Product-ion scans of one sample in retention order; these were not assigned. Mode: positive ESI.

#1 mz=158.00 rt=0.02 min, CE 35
strong (>30%): 116.96
medium (5-30%): 139.03 116.34 106.97 102.11 96.97
weak (<5%): 140.05 115.01 114.05 95.06

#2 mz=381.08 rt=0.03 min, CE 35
strong (>30%): 363.08 334.95 219.02 201.02
medium (5-30%): 365.84 364.75 362.13 352.93 339.94 339.10 336.91 333.93 324.85 306.96

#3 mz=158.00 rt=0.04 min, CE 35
strong (>30%): 117.01
medium (5-30%): 140.05 139.06 107.00 102.12 97.08
weak (<5%): 116.16 115.08 114.05 111.03 95.00

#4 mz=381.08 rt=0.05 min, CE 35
strong (>30%): 363.05 334.91 219.05 200.96
medium (5-30%): 366.92 365.90 364.92 362.15 352.87 339.91 338.94 336.83 333.96 306.85

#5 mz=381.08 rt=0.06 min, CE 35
strong (>30%): 366.92 363.19 334.97 219.12 201.02
medium (5-30%): 364.96 362.09 353.01 340.01 339.07 336.95 335.98 334.07 306.78

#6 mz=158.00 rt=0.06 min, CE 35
strong (>30%): 116.86
medium (5-30%): 139.00 106.98 102.10 96.97
weak (<5%): 140.02 114.98 114.00 95.10

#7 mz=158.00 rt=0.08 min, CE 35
strong (>30%): 116.91
medium (5-30%): 139.04 107.01 102.13 97.01
weak (<5%): 140.05 95.01

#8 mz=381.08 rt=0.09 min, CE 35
strong (>30%): 363.10 334.95 219.04 200.98
medium (5-30%): 367.00 364.85 362.12 352.96 340.01 339.12 336.87 335.95 333.93 306.86

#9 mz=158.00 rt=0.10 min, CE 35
strong (>30%): 116.98
medium (5-30%): 139.07 106.99 102.22 97.02
weak (<5%): 140.08 116.17 115.11 114.07 95.04

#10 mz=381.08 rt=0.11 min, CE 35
strong (>30%): 366.93 363.04 352.91 334.93 219.10 200.99
medium (5-30%): 364.84 362.09 339.87 339.03 337.03 336.18 334.02 306.79

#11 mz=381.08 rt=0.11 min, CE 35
strong (>30%): 366.96 363.13 334.95 219.13 201.01
medium (5-30%): 364.89 362.15 353.01 340.01 339.00 336.91 336.01 334.02 307.02

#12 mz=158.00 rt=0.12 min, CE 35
strong (>30%): 116.85
medium (5-30%): 139.04 107.02 102.10 97.09
weak (<5%): 140.06 114.07 94.98

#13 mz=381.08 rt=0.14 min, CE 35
strong (>30%): 363.07 334.94 218.97 201.03
medium (5-30%): 366.88 364.96 362.19 352.87 339.96 338.96 336.93 333.97 325.06 306.86

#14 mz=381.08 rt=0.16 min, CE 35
strong (>30%): 363.11 334.90 218.98 201.02
medium (5-30%): 364.85 362.17 352.89 339.88 338.97 336.96 333.92 325.01 306.90
weak (<5%): 354.95

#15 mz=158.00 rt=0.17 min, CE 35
strong (>30%): 116.87
medium (5-30%): 139.06 106.98 102.13 96.98
weak (<5%): 140.04 115.06 114.08 94.99

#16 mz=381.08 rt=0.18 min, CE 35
strong (>30%): 363.09 334.92 219.01 201.00
medium (5-30%): 366.93 364.89 362.11 352.91 339.98 339.00 336.92 333.99 325.04 306.85

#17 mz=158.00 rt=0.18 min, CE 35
strong (>30%): 117.01
medium (5-30%): 139.07 106.98 102.13 97.01
weak (<5%): 140.06 129.04 115.99 115.02 95.00

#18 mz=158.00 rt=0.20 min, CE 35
strong (>30%): 116.91
medium (5-30%): 139.06 107.02 102.16
weak (<5%): 140.05 97.03 95.10

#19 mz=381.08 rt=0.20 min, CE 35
strong (>30%): 363.07 334.93 219.02 200.92
medium (5-30%): 366.90 364.91 361.98 352.91 339.87 338.94 336.89 333.89 324.88 306.82

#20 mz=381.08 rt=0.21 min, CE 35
strong (>30%): 363.07 334.96 219.15 200.97
medium (5-30%): 366.98 364.89 362.01 352.97 339.92 339.16 336.82 334.14 321.05 306.78

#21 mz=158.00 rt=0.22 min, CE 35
strong (>30%): 116.95
medium (5-30%): 139.04 106.98 102.12 96.97
weak (<5%): 140.08 115.07 114.08 111.07 94.94

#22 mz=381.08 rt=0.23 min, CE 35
strong (>30%): 366.93 363.07 334.99 219.05 200.96
medium (5-30%): 365.07 362.12 352.92 339.96 338.98 336.84 334.04 325.13 306.92

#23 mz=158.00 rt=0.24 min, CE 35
strong (>30%): 116.97
medium (5-30%): 139.08 107.01 102.14 97.02
weak (<5%): 140.04 116.17 115.04 114.06 111.14 95.07

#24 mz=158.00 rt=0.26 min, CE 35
strong (>30%): 116.88
medium (5-30%): 139.07 106.97 102.19 96.93
weak (<5%): 140.03 129.04 115.01 114.05 95.01

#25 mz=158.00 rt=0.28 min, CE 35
strong (>30%): 116.96
medium (5-30%): 139.08 106.99 102.20 97.02
weak (<5%): 140.00 129.09 116.01 115.01 114.10 113.14 94.96

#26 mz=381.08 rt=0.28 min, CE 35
strong (>30%): 363.08 334.95 219.02 201.02
medium (5-30%): 366.84 364.99 362.10 352.93 339.88 338.93 336.86 335.86 333.94 306.89

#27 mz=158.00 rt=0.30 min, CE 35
strong (>30%): 116.86
medium (5-30%): 139.08 107.01 102.11 97.03
weak (<5%): 140.05 95.04

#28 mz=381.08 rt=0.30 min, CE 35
strong (>30%): 366.90 363.09 334.92 219.00 200.91
medium (5-30%): 365.93 364.93 362.09 352.91 339.85 338.99 336.92 333.88 306.82

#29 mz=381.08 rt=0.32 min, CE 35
strong (>30%): 363.13 334.98 219.03 201.00
medium (5-30%): 366.86 364.84 362.39 352.93 340.00 339.00 336.94 334.00 324.68 306.83

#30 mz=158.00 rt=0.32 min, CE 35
strong (>30%): 116.88
medium (5-30%): 139.04 106.99 102.14 96.98
weak (<5%): 140.02 129.06 115.02 114.05 95.00

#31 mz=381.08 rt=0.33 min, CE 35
strong (>30%): 366.99 363.15 334.96 219.06 201.05
medium (5-30%): 364.87 362.10 352.84 339.93 339.12 336.89 336.02 334.01 306.83

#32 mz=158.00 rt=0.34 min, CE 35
strong (>30%): 116.88
medium (5-30%): 139.04 106.99 102.13 97.02
weak (<5%): 140.08 115.03 114.08 111.16 94.97

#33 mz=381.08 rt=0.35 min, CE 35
strong (>30%): 363.18 334.91 219.03 200.96
medium (5-30%): 366.88 364.87 362.20 352.86 339.89 338.96 336.91 333.93 324.99 306.92

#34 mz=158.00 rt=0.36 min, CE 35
strong (>30%): 116.98
medium (5-30%): 139.08 107.00 102.11 96.97
weak (<5%): 140.07 116.22 115.06 114.09 95.00

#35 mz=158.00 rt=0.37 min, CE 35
strong (>30%): 116.89
medium (5-30%): 139.04 106.98 102.11
weak (<5%): 140.05 114.05 97.05 95.00

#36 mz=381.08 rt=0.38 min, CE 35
strong (>30%): 363.02 334.91 219.04 201.00
medium (5-30%): 366.89 364.82 362.02 352.89 339.89 338.97 336.97 334.00 325.00 306.88

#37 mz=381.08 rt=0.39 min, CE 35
strong (>30%): 363.03 334.91 218.97 200.95
medium (5-30%): 366.89 364.91 361.98 352.86 339.94 338.92 336.88 333.96 324.90 306.84

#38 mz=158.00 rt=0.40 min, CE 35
strong (>30%): 116.99
medium (5-30%): 139.06 107.00 102.11 96.99
weak (<5%): 140.07 130.09 128.98 116.18 115.04 114.04 94.98

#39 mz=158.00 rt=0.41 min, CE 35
strong (>30%): 116.96
medium (5-30%): 139.08 107.01 102.12 97.02
weak (<5%): 140.09 115.05 94.96

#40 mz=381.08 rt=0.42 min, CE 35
strong (>30%): 363.08 334.90 218.95 201.00
medium (5-30%): 366.84 364.88 362.14 352.91 339.92 339.01 336.95 335.91 333.94 306.98

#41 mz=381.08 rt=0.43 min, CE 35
strong (>30%): 366.95 363.11 334.89 218.98 201.01
medium (5-30%): 364.90 362.11 352.88 351.09 339.97 338.97 336.92 334.08 306.82

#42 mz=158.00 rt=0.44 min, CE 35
strong (>30%): 116.94
medium (5-30%): 139.05 107.06 102.18
weak (<5%): 140.06 114.11 95.04

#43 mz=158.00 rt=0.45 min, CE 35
strong (>30%): 116.92
medium (5-30%): 139.07 107.01 102.15
weak (<5%): 140.04 97.05 95.12

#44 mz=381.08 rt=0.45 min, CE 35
strong (>30%): 366.91 363.12 334.91 219.00 201.04
medium (5-30%): 364.87 362.00 352.88 340.03 339.00 336.95 334.05 332.92 306.92

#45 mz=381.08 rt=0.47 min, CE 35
strong (>30%): 363.01 334.92 218.99 201.05
medium (5-30%): 366.93 366.00 364.95 362.10 352.89 339.98 338.97 336.92 333.98 306.91

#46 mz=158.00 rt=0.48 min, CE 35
strong (>30%): 116.97
medium (5-30%): 139.09 106.98 102.14 96.99
weak (<5%): 140.02 116.05 114.09 95.06

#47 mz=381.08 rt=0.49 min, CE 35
strong (>30%): 363.10 334.90 219.06 200.95
medium (5-30%): 366.86 364.90 362.08 352.85 339.91 339.06 335.88 333.95 320.78 306.90

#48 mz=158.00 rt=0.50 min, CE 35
strong (>30%): 116.86
medium (5-30%): 139.05 106.98 102.12 97.07
weak (<5%): 140.06 114.07 111.01 94.95

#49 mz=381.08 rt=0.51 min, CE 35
strong (>30%): 363.11 334.91 219.08 200.95
medium (5-30%): 366.92 364.84 362.11 352.88 339.90 339.09 336.97 335.86 334.20 306.91

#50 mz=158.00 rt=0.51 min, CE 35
strong (>30%): 116.99
medium (5-30%): 139.06 107.03 102.14 97.00
weak (<5%): 140.14 116.23 115.02 114.08 95.00

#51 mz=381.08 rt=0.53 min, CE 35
strong (>30%): 366.87 363.06 334.98 219.10 201.03
medium (5-30%): 364.88 362.08 353.02 352.36 339.97 339.01 336.97 333.95 306.94

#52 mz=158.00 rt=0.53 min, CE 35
strong (>30%): 116.99
medium (5-30%): 139.10 106.96 102.10 96.97
weak (<5%): 140.05 128.92 116.04 114.97 114.06 95.03

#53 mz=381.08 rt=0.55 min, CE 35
strong (>30%): 363.08 334.91 218.97 201.01
medium (5-30%): 366.84 364.91 362.16 352.88 339.90 338.99 336.81 333.97 324.96 306.79

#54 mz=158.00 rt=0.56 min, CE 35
strong (>30%): 116.91
medium (5-30%): 139.04 107.02 102.13 97.13
weak (<5%): 140.08 128.92 114.07 111.07 95.02

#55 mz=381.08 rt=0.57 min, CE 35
strong (>30%): 367.00 363.11 334.96 219.02 200.98
medium (5-30%): 365.00 362.11 352.93 350.89 339.89 339.00 336.89 334.08 306.95

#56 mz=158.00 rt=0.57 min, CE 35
strong (>30%): 117.02
medium (5-30%): 139.08 107.00 102.14 97.02
weak (<5%): 140.03 116.14 114.05 94.99

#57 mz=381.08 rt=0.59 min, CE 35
strong (>30%): 363.14 335.00 219.02 201.02
medium (5-30%): 366.96 364.77 362.15 353.06 339.92 339.03 336.95 335.99 334.01 306.81

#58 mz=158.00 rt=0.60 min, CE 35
strong (>30%): 117.01
medium (5-30%): 139.04 107.00 102.13 96.98
weak (<5%): 140.12 116.13 115.03 114.07 94.98

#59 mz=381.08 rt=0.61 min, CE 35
strong (>30%): 363.03 334.94 219.00 201.01
medium (5-30%): 366.94 364.85 362.10 352.88 350.99 339.94 339.07 336.85 333.98 306.90

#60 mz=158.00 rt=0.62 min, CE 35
strong (>30%): 117.01
medium (5-30%): 139.08 107.00 102.14 97.03
weak (<5%): 140.07 116.11 114.07 94.99

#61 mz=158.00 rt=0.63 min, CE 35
strong (>30%): 116.97
medium (5-30%): 139.07 116.17 106.98 102.09 97.01
weak (<5%): 140.03 115.02 111.17 94.99

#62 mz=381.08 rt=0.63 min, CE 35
strong (>30%): 366.89 363.09 334.97 218.96 201.01
medium (5-30%): 364.94 362.07 352.95 339.92 339.10 336.94 334.03 324.99 307.01

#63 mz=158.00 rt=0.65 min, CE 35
strong (>30%): 117.00
medium (5-30%): 140.03 139.06 107.00 102.09 97.04
weak (<5%): 141.08 116.02 115.00 114.06 111.13 94.97

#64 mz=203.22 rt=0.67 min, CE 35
strong (>30%): 129.11
medium (5-30%): 163.05
weak (<5%): 180.99 112.16

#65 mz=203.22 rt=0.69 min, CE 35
strong (>30%): 129.09
medium (5-30%): 183.03 163.02
weak (<5%): 180.98 112.14

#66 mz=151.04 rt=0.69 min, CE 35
strong (>30%): 110.00
medium (5-30%): 127.93

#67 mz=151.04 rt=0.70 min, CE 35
strong (>30%): 109.98
medium (5-30%): 127.95

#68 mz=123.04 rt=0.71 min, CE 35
strong (>30%): 81.94
weak (<5%): 101.92 100.05

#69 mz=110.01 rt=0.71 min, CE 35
strong (>30%): 89.31 82.04 65.99
medium (5-30%): 98.73 89.99 83.05 68.89 66.90
weak (<5%): 101.19 97.72 81.05 74.56 73.70 71.80

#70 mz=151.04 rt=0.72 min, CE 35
strong (>30%): 109.94
medium (5-30%): 127.96

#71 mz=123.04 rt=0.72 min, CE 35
strong (>30%): 82.01
weak (<5%): 104.97 102.13 99.99

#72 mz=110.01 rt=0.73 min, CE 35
strong (>30%): 89.22 81.99 65.97
medium (5-30%): 98.69 90.05 82.96 73.90 68.91 66.89
weak (<5%): 97.62 73.03 71.92 71.04 70.06

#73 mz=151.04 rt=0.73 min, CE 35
strong (>30%): 110.07
medium (5-30%): 127.98

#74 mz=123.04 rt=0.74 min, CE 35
strong (>30%): 81.90
weak (<5%): 102.15 99.96

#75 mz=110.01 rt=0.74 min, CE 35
strong (>30%): 65.90
medium (5-30%): 89.65 88.88 82.96 81.93 66.97
weak (<5%): 100.27 98.64 97.70 68.87

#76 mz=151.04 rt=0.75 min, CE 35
strong (>30%): 110.00
medium (5-30%): 127.97

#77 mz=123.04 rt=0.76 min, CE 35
strong (>30%): 81.98
weak (<5%): 102.72 100.02

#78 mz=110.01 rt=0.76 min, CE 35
strong (>30%): 89.19 81.93 65.95
medium (5-30%): 98.34 89.97 82.94 68.99 66.90

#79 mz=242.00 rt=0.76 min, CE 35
strong (>30%): 223.94
medium (5-30%): 241.92 201.05

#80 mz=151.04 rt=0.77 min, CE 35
strong (>30%): 110.04
medium (5-30%): 127.98

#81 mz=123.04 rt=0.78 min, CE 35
strong (>30%): 81.99
weak (<5%): 101.89 99.96

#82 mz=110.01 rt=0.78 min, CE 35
strong (>30%): 89.25 81.93 65.93
medium (5-30%): 98.31 89.95 68.75 66.95
weak (<5%): 101.19 83.01

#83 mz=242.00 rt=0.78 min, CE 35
strong (>30%): 223.99
medium (5-30%): 241.91 201.00
weak (<5%): 221.23 200.05

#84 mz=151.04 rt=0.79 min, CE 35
strong (>30%): 110.04
medium (5-30%): 127.96
weak (<5%): 130.52

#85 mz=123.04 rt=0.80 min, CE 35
strong (>30%): 81.87
medium (5-30%): 113.52
weak (<5%): 114.39 104.66 101.87 100.00

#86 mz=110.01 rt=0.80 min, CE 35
strong (>30%): 65.85
medium (5-30%): 101.05 98.22 89.69 88.94 81.94 66.93
weak (<5%): 92.00 83.03 68.95

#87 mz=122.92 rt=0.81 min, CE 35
strong (>30%): 81.93
medium (5-30%): 113.64 104.65 101.98
weak (<5%): 114.57 102.79 100.04 95.52 92.11

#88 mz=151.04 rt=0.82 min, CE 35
strong (>30%): 109.97
medium (5-30%): 130.52 127.96

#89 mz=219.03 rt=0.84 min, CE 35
strong (>30%): 178.08 156.85 89.20
medium (5-30%): 210.73 201.17 198.24 191.10 189.04 162.26 159.51 155.26 128.21 90.27

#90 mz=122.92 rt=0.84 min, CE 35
strong (>30%): 113.54 104.61 81.97
medium (5-30%): 114.57 105.82 102.06 95.42 92.12
weak (<5%): 111.84 103.09 100.03 96.27 90.50

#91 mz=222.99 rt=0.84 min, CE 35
strong (>30%): 204.96
medium (5-30%): 205.97 162.98

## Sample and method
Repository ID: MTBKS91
